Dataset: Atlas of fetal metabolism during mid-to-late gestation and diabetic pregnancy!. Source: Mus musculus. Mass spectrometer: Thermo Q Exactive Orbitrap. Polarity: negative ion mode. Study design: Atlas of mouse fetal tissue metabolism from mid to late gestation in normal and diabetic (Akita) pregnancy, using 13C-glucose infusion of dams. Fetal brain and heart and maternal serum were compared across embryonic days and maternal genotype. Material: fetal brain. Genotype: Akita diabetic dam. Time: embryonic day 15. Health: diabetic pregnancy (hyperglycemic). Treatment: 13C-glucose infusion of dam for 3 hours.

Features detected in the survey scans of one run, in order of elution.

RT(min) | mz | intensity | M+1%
10.62 | 773.1942 | 7.9e4 | 39
10.62 | 493.9435 | 5.1e4 | 45
10.62 | 520.9039 | 4.9e4 | -
10.62 | 111.0183 | 3.8e4 | -
10.62 | 602.8993 | 2.9e4 | -
10.62 | 192.0113 | 2.8e4 | -
10.62 | 323.0268 | 2.8e4 | -
10.62 | 273.4634 | 2.3e4 | -
10.62 | 386.0933 | 2.2e4 | -
10.62 | 779.2139 | 1.9e4 | -
10.62 | 483.0732 | 1.3e4 | -
10.68 | 130.0210 | 2.0e5 | -
10.68 | 402.9929 | 1.8e5 | 14
10.68 | 113.0136 | 1.1e5 | -
10.68 | 176.0178 | 1.0e5 | -
10.68 | 131.0243 | 7.1e4 | -
10.68 | 252.9584 | 6.7e4 | -
10.68 | 526.9070 | 6.4e4 | 29
10.68 | 290.9661 | 4.1e4 | -
10.68 | 265.4661 | 3.3e4 | -
10.68 | 310.9662 | 3.2e4 | -
10.68 | 240.9755 | 3.2e4 | -
10.68 | 86.0311 | 3.0e4 | -
10.68 | 463.9977 | 2.9e4 | -
10.68 | 177.0214 | 2.8e4 | -
10.68 | 184.9515 | 2.6e4 | -
10.68 | 246.0002 | 2.2e4 | -
10.68 | 542.9261 | 2.1e4 | -
10.68 | 487.9753 | 1.7e4 | -
10.68 | 158.9232 | 1.6e4 | -
10.68 | 392.9014 | 1.2e4 | -
10.74 | 112.0104 | 2.2e5 | -
10.74 | 372.9686 | 1.9e5 | 30
10.74 | 212.9877 | 1.7e5 | -
10.74 | 230.9983 | 1.5e5 | 22
10.74 | 87.0070 | 1.3e5 | -
10.74 | 213.0001 | 1.3e5 | -
10.74 | 85.0278 | 1.0e5 | -
10.74 | 293.9959 | 1.0e5 | -
10.74 | 604.0669 | 8.9e4 | 44
10.74 | 247.0083 | 7.2e4 | -
10.74 | 182.5081 | 5.1e4 | -
10.74 | 371.9726 | 4.7e4 | -
10.74 | 213.9916 | 4.6e4 | -
10.74 | 234.9823 | 4.4e4 | 27
10.74 | 214.9947 | 3.5e4 | -
10.74 | 215.0073 | 3.1e4 | -
10.74 | 217.0141 | 3.1e4 | -
10.74 | 88.0103 | 3.0e4 | -
10.74 | 522.9385 | 2.9e4 | -
10.74 | 114.0172 | 2.9e4 | -
10.74 | 606.0734 | 2.8e4 | -
10.74 | 405.0263 | 2.6e4 | -
10.74 | 246.9758 | 2.5e4 | -
10.74 | 450.9460 | 2.4e4 | -
10.74 | 607.0764 | 2.3e4 | -
10.74 | 602.9173 | 2.2e4 | -
10.74 | 126.9871 | 1.9e4 | -
10.74 | 332.9588 | 1.6e4 | -
10.74 | 228.9740 | 1.4e4 | -
10.79 | 190.9473 | 1.5e5 | -
10.79 | 262.0556 | 1.3e5 | 11
10.79 | 175.0232 | 1.3e5 | -
10.79 | 94.9914 | 6.3e4 | -
10.79 | 190.9825 | 5.7e4 | -
10.79 | 191.0011 | 5.2e4 | -
10.79 | 369.0344 | 4.8e4 | -
10.79 | 372.0446 | 4.2e4 | -
10.79 | 252.9805 | 4.0e4 | -
10.79 | 214.0034 | 4.0e4 | -
10.79 | 191.9503 | 4.0e4 | -
10.79 | 191.0375 | 3.9e4 | -
10.79 | 192.9531 | 3.9e4 | -
10.79 | 310.9769 | 3.6e4 | -
10.79 | 191.0038 | 3.3e4 | -
10.79 | 388.0065 | 2.9e4 | -
10.79 | 526.9245 | 2.4e4 | -
10.79 | 549.9364 | 1.6e4 | -
10.79 | 250.9851 | 1.4e4 | -
10.79 | 77.0129 | 1.4e4 | -
10.79 | 338.0033 | 1.3e4 | -
10.79 | 250.1433 | 1.3e4 | -
10.79 | 169.0854 | 1.2e4 | -
10.85 | 190.9876 | 1.9e5 | -
10.85 | 182.8962 | 8.4e4 | -
10.85 | 191.0253 | 7.3e4 | -
10.85 | 192.9937 | 4.9e4 | -
10.85 | 191.9907 | 4.9e4 | -
10.85 | 190.9946 | 3.0e4 | -
10.85 | 244.0451 | 2.5e4 | -
10.85 | 387.0155 | 2.2e4 | -
10.85 | 300.9486 | 2.0e4 | -
10.85 | 176.9344 | 1.9e4 | -
10.85 | 237.1329 | 1.2e4 | -
10.91 | 341.9970 | 2.2e5 | 23
10.91 | 345.0071 | 1.9e5 | -
10.91 | 168.9893 | 1.2e5 | 23
10.91 | 191.0873 | 1.0e5 | -
10.91 | 202.0090 | 4.8e4 | -
10.91 | 404.1291 | 3.5e4 | -
10.91 | 171.9990 | 2.8e4 | -
10.91 | 193.0949 | 2.7e4 | -
10.91 | 192.0909 | 2.7e4 | -
10.91 | 363.9791 | 2.5e4 | -
10.91 | 170.4941 | 2.2e4 | -
10.91 | 366.9890 | 2.1e4 | -
10.91 | 139.0132 | 1.8e4 | -
10.91 | 200.0017 | 1.5e4 | -
10.91 | 308.9768 | 1.2e4 | -
10.97 | 251.4684 | 2.3e5 | 17
10.97 | 360.9690 | 1.1e5 | 21
10.97 | 503.9421 | 1.1e5 | -
10.97 | 205.0335 | 5.9e4 | -
10.97 | 264.9740 | 4.8e4 | 21
10.97 | 402.0091 | 4.3e4 | -
10.97 | 260.4736 | 4.1e4 | -
10.97 | 525.0166 | 2.9e4 | -
10.97 | 180.9507 | 2.0e4 | -
10.97 | 183.0022 | 1.8e4 | -
10.97 | 238.9091 | 1.8e4 | -
10.97 | 169.9925 | 1.7e4 | -
11.02 | 249.1437 | 4.7e4 | -
11.02 | 503.9580 | 2.9e4 | -
11.02 | 128.0700 | 2.8e4 | -
11.02 | 458.9461 | 2.3e4 | -
11.02 | 252.4674 | 2.0e4 | -
11.02 | 525.9233 | 2.0e4 | -
11.02 | 398.9536 | 1.8e4 | -
11.02 | 300.4566 | 1.7e4 | -
11.02 | 521.9544 | 1.6e4 | -
11.02 | 187.1436 | 1.5e4 | -
11.02 | 133.0165 | 1.3e4 | -
11.02 | 263.0402 | 1.3e4 | -
11.02 | 505.9442 | 1.2e4 | -
11.08 | 286.0667 | 4.9e4 | -
11.08 | 326.0588 | 4.6e4 | -
11.08 | 189.1232 | 3.6e4 | -
11.08 | 402.0540 | 3.2e4 | -
11.08 | 252.9230 | 2.7e4 | -
11.08 | 130.0311 | 1.8e4 | -
11.13 | 304.0596 | 1.5e5 | -
11.13 | 174.9453 | 8.2e4 | -
11.13 | 462.0645 | 5.7e4 | 36
11.13 | 248.0221 | 5.2e4 | 17
11.13 | 230.5285 | 3.5e4 | -
11.13 | 325.0330 | 3.3e4 | -
11.13 | 94.9696 | 1.3e4 | -
11.19 | 422.0855 | 1.4e5 | 18
11.19 | 94.9913 | 7.4e4 | -
11.19 | 182.8982 | 5.7e4 | -
11.19 | 432.9685 | 4.1e4 | -
11.19 | 191.0899 | 3.1e4 | -
11.19 | 368.9975 | 2.7e4 | -
11.19 | 204.0318 | 2.0e4 | -
11.19 | 305.0464 | 1.3e4 | -
11.19 | 137.0227 | 1.2e4 | -
11.19 | 364.9828 | 1.2e4 | -
11.25 | 131.0809 | 8.7e4 | -
11.25 | 116.9812 | 4.9e4 | -
11.25 | 386.0315 | 4.6e4 | -
11.25 | 216.9269 | 3.0e4 | -
11.25 | 161.0073 | 2.2e4 | -
11.25 | 260.8910 | 1.6e4 | -
11.25 | 94.9543 | 1.4e4 | -
11.25 | 251.0397 | 1.4e4 | -
11.31 | 182.9346 | 9.8e4 | -
11.31 | 118.9498 | 6.4e4 | -
11.31 | 336.0557 | 5.8e4 | 30
11.31 | 296.0070 | 3.4e4 | -
11.31 | 152.9253 | 2.4e4 | -
11.31 | 432.1238 | 1.7e4 | -
11.31 | 247.9621 | 1.5e4 | -
11.37 | 240.8694 | 2.4e5 | -
11.37 | 234.8708 | 1.3e5 | -
11.37 | 242.8715 | 9.4e4 | -
11.37 | 182.9874 | 8.5e4 | -
11.37 | 162.8917 | 4.6e4 | -
11.37 | 160.8909 | 3.5e4 | -
11.37 | 159.8923 | 3.0e4 | -
11.37 | 156.8932 | 2.8e4 | -
11.37 | 315.8469 | 2.7e4 | -
11.37 | 192.9179 | 2.6e4 | -
11.37 | 196.9272 | 2.5e4 | -
11.37 | 161.8923 | 2.0e4 | -
11.37 | 317.8468 | 2.0e4 | -
11.37 | 314.8461 | 1.9e4 | -
11.42 | 238.8687 | 1.6e5 | -
11.42 | 237.8698 | 1.5e5 | -
11.42 | 170.9953 | 1.3e5 | -
11.42 | 236.8690 | 9.0e4 | -
11.42 | 239.8700 | 8.9e4 | -
11.42 | 158.9423 | 6.4e4 | -
11.42 | 318.8466 | 3.7e4 | -
11.42 | 316.8459 | 3.2e4 | -
11.42 | 411.0878 | 2.5e4 | -
11.42 | 312.8478 | 2.5e4 | -
11.42 | 349.0396 | 2.2e4 | -
11.42 | 139.0053 | 2.2e4 | -
11.42 | 158.8915 | 1.8e4 | -
11.42 | 320.8491 | 1.7e4 | -
